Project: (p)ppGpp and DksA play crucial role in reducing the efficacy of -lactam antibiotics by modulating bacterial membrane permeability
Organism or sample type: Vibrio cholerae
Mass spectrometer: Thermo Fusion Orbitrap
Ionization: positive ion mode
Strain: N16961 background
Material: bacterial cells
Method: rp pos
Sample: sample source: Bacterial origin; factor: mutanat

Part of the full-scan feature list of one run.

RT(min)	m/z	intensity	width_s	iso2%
7.69	624.8335	2.1e4	9	-
7.69	385.4919	8.4e3	14	-
7.72	758.7538	2.1e4	9	-
7.72	306.2429	5.8e3	57	-
7.72	128.1071	5.5e3	62	-
7.72	244.8861	4.9e3	64	-
7.72	217.8672	4.4e3	14	-
7.72	280.0968	4.1e3	16	-
7.72	149.1326	3.9e3	9	-
7.72	175.1118	3.9e3	11	-
7.75	431.5650	1.3e4	7	-
7.75	513.3194	1.1e4	20	-
7.75	430.6032	1.1e4	16	-
7.75	506.6048	8.5e3	9	-
7.75	681.0119	8.1e3	9	-
7.75	205.0119	8.0e3	181	-
7.75	185.0807	7.9e3	32	-
7.75	203.1795	7.2e3	232	-
7.75	81.0172	6.5e3	35	-
7.75	214.0897	6.3e3	41	-
7.75	279.2725	6.2e3	28	-
7.75	165.9255	5.0e3	20	-
7.78	197.0785	3.6e4	9	-
7.78	547.3326	3.0e4	5	-
7.78	569.3143	2.9e4	7	-
7.78	564.3593	2.5e4	7	-
7.78	183.0628	2.0e4	9	-
7.78	445.3021	1.7e4	9	-
7.78	427.2918	1.5e4	9	-
7.78	564.3157	9.8e3	11	-
7.78	472.2767	9.6e3	7	-
7.78	203.1278	9.5e3	9	-
7.78	282.2792	6.6e3	28	-
7.81	162.9914	3.2e4	14	-
7.81	475.3257	2.5e4	7	-
7.81	408.2131	1.5e4	7	-
7.81	974.4634	1.4e4	9	-
7.81	385.2413	1.1e4	18	-
7.81	421.3221	5.5e3	57	-
7.81	151.0751	5.3e3	16	-
